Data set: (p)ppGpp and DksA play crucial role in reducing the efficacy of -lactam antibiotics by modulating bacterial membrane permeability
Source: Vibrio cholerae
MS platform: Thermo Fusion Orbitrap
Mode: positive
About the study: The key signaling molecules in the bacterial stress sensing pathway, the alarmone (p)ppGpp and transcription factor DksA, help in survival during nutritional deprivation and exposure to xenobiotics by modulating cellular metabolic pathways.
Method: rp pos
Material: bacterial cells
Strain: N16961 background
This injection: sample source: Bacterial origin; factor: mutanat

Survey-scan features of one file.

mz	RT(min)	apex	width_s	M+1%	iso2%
185.1536	6.54	2.6e4	541	-	-
300.6895	6.54	6.1e3	7	-	-
229.1799	6.54	6.1e3	73	-	-
243.2319	6.54	5.3e3	66	-	-
160.0969	6.54	5.3e3	67	-	-
251.2006	6.54	5.2e3	11	-	-
257.2112	6.54	4.6e3	18	-	-
211.2057	6.54	4.5e3	23	-	-
203.0591	6.54	3.9e3	21	-	-
344.2281	6.57	4.1e4	7	-	-
349.1834	6.57	4.0e4	7	-	-
327.2014	6.57	3.0e4	7	-	-
207.1591	6.57	6.3e3	27	-	-
207.2107	6.57	5.0e3	32	-	-
171.1744	6.57	4.5e3	18	-	-
360.2130	6.60	3.9e4	9	-	-
345.2133	6.60	2.9e4	7	-	-
452.2301	6.60	2.0e4	7	84	-
129.0545	6.60	5.8e3	18	-	-
172.9777	6.60	4.1e3	23	-	-
490.7561	6.63	2.4e4	7	-	-
416.8948	6.63	2.4e4	7	-	-
319.2844	6.63	1.6e4	387	-	-
217.1071	6.63	8.5e3	91	-	-
104.0707	6.63	4.4e3	25	-	-
165.0910	6.66	1.5e4	41	-	-
234.9462	6.66	5.6e3	32	-	-
164.1363	6.66	5.4e3	23	-	-
284.9286	6.69	5.1e3	46	-	-
250.2013	6.69	5.0e3	39	-	-
177.9925	6.69	4.8e3	37	-	-
270.2510	6.69	4.5e3	18	-	-
223.0960	6.69	4.1e3	37	-	-
332.2180	6.72	4.2e4	7	-	-
414.8972	6.72	2.6e4	7	-	-
143.0703	6.72	1.7e4	44	-	-
185.0785	6.72	1.0e4	16	-	-
116.1071	6.72	7.9e3	158	-	-
168.0080	6.72	4.5e3	12	-	-
285.2789	6.72	4.3e3	21	-	-
235.1905	6.72	4.2e3	34	-	-
138.0550	6.75	3.8e4	9	-	-
120.0445	6.75	3.6e4	5	-	-
364.1866	6.75	2.8e4	9	-	-
288.1918	6.75	1.2e4	14	-	-
165.0523	6.75	9.0e3	27	-	-
226.1591	6.75	6.2e3	62	-	-
86.0966	6.75	6.1e3	11	-	-
137.0597	6.75	6.1e3	37	-	-
201.1122	6.75	5.1e3	18	-	-
250.1034	6.75	4.3e3	11	-	-
328.2231	6.78	3.8e4	9	-	-
477.1463	6.78	3.0e4	282	-	-
227.1642	6.78	6.5e3	197	-	-
313.2141	6.78	6.2e3	183	-	-
375.0952	6.78	5.6e3	14	-	-
191.1431	6.78	5.3e3	14	-	-
263.1391	6.78	4.9e3	28	-	-
158.0812	6.78	4.6e3	46	-	-
403.2553	6.81	2.4e4	5	-	-
171.0993	6.81	2.2e4	12	-	-
141.0910	6.81	1.8e4	25	-	-
486.2923	6.81	1.1e4	7	-	-
167.0679	6.81	8.6e3	35	-	-
143.0816	6.81	5.6e3	67	-	-
81.0530	6.81	5.5e3	74	-	-
143.9969	6.81	5.3e3	34	-	-
237.1852	6.81	4.8e3	43	-	-
253.1801	6.81	4.5e3	35	-	-
252.1888	6.81	4.4e3	23	-	-
115.0391	6.81	4.2e3	27	-	-
193.0287	6.81	3.8e3	9	-	-
394.2337	6.84	2.2e4	7	-	-
401.2759	6.84	1.1e4	9	-	-
181.0406	6.84	7.6e3	7	-	-
359.2107	6.84	7.2e3	142	-	-
187.0965	6.84	6.5e3	96	-	-
394.3470	6.84	6.5e3	130	-	-
129.0544	6.84	6.2e3	12	-	-
209.0785	6.84	5.4e3	7	-	-
115.0375	6.84	5.0e3	46	-	-
152.9693	6.84	4.5e3	16	-	-
521.1361	6.87	4.5e3	21	-	-
109.0649	6.90	1.0e4	328	-	-
237.1824	6.90	7.5e3	169	-	-
212.0530	6.90	5.7e3	78	-	-
215.0663	6.90	5.4e3	39	-	-
528.3030	6.93	2.7e4	7	-	-
445.2446	6.93	1.9e4	5	-	-
125.0598	6.93	1.5e4	248	-	-
129.0660	6.93	4.7e3	34	-	-
249.1851	6.93	4.7e3	21	-	-
167.0703	6.93	4.2e3	14	-	-
144.1020	6.93	3.7e3	18	-	-
359.2290	6.96	4.3e4	7	-	-
495.2451	6.96	2.7e4	11	-	-
328.2232	6.96	2.6e4	9	-	-
241.2162	6.96	2.5e4	523	-	-
135.0442	6.96	1.6e4	14	-	-
157.0260	6.96	7.5e3	7	-	-
195.0628	6.96	7.4e3	23	-	-
243.1956	6.96	5.9e3	35	-	-
103.0061	6.96	3.6e3	23	-	-
393.2095	6.99	4.3e4	7	-	-
371.2277	6.99	2.8e4	7	-	-
518.2816	6.99	2.1e4	12	-	-
146.0812	6.99	7.3e3	204	-	-
129.0542	6.99	5.4e3	43	-	-
288.2251	7.02	9.5e3	188	-	-
178.9638	7.02	6.4e3	110	-	-
345.2134	7.02	5.9e3	12	-	-
117.1024	7.02	5.7e3	32	-	-
165.1387	7.02	4.6e3	18	-	-
239.0762	7.02	3.8e3	16	-	-
394.1974	7.05	2.2e4	7	-	-
432.5161	7.05	6.4e3	11	-	-
153.0531	7.05	5.8e3	32	-	-
207.0992	7.05	5.4e3	12	-	-
197.1150	7.05	5.3e3	62	-	-
148.9758	7.08	2.5e4	25	-	-
185.1900	7.08	5.0e3	34	-	-
209.1148	7.11	1.7e4	12	-	-
468.1021	7.11	8.4e3	284	-	-
131.0704	7.11	6.3e3	121	-	-
169.0472	7.11	3.8e3	16	-	-
237.1460	7.11	3.5e3	14	-	-
169.1223	7.14	1.6e4	231	-	-
543.3138	7.14	1.5e4	7	-	-
430.2662	7.14	1.1e4	9	-	-
171.1015	7.14	1.0e4	32	-	-
181.0020	7.14	6.9e3	199	-	-
203.1278	7.14	5.9e3	48	-	-
226.1591	7.14	5.8e3	37	-	-
137.0296	7.14	4.8e3	43	-	-
134.9587	7.14	4.7e3	14	-	-
255.2684	7.14	4.1e3	25	-	-
340.2596	7.17	2.5e4	7	-	-
342.2388	7.17	8.0e3	16	-	-
417.2344	7.17	8.0e3	18	-	-
195.1228	7.17	6.7e3	67	-	-
201.1122	7.17	4.7e3	9	-	-
251.2007	7.17	4.2e3	28	-	-
216.1288	7.17	4.0e3	16	-	-
289.2375	7.17	3.8e3	16	-	-
318.1813	7.19	3.8e4	7	-	-
573.7933	7.19	3.1e4	5	-	-
164.9790	7.19	5.7e3	64	-	-
280.0968	7.19	5.4e3	16	-	-
392.2878	7.19	5.2e3	35	-	-
172.9786	7.19	5.0e3	35	-	-
313.1987	7.19	4.2e3	11	-	-
236.6784	7.22	3.8e4	9	-	-
185.0809	7.22	1.4e4	62	-	-
415.2540	7.25	3.7e4	7	-	-
127.0755	7.25	3.0e4	83	-	-
446.2608	7.25	2.7e4	7	-	-
235.0941	7.25	1.2e4	11	-	-
238.0790	7.25	7.3e3	220	-	-
128.1071	7.25	6.5e3	115	-	-
118.0945	7.25	4.5e3	25	-	-
150.0156	7.25	4.5e3	28	-	-
207.1356	7.25	3.6e3	21	-	-
279.1704	7.28	4.0e4	7	-	-
167.1067	7.28	1.6e4	371	-	-
143.9969	7.28	6.4e3	119	-	-
213.1122	7.28	6.2e3	21	-	-
139.0503	7.28	6.2e3	94	-	-
211.1329	7.28	6.0e3	99	-	-
76.0395	7.28	5.8e3	74	-	-
145.0860	7.28	5.6e3	98	-	-
257.1360	7.28	5.5e3	57	-	-
157.1587	7.28	4.3e3	34	-	-
168.0080	7.28	4.1e3	11	-	-
380.1817	7.31	4.1e4	7	-	-
528.3029	7.31	3.8e4	5	-	-
148.9757	7.31	2.5e4	7	-	-
244.0945	7.31	2.0e4	23	-	-
413.2760	7.31	8.1e3	16	-	-
469.0991	7.31	6.7e3	73	-	-
281.2476	7.31	6.0e3	119	-	-
153.0069	7.31	5.3e3	92	-	-
152.9692	7.31	4.4e3	16	-	-
590.2675	7.34	3.2e4	5	-	-
215.1431	7.34	8.9e3	11	-	-
190.0863	7.34	7.4e3	30	-	-
126.0551	7.34	6.2e3	57	-	-
306.2428	7.34	4.4e3	18	-	-
271.1694	7.37	6.1e3	9	-	-
207.0992	7.37	5.0e3	12	-	-
153.0526	7.37	4.7e3	21	-	-
486.2923	7.40	3.0e4	5	-	-
167.1066	7.40	2.1e4	30	-	-
359.2289	7.40	2.0e4	12	-	-
431.2501	7.40	1.2e4	11	-	-
169.0857	7.40	9.5e3	12	-	-
437.8587	7.40	7.9e3	7	-	-
252.0867	7.40	6.8e3	7	-	-
172.1414	7.40	5.1e3	96	-	-
225.1478	7.40	5.0e3	19	-	-
143.0816	7.40	4.8e3	23	-	-
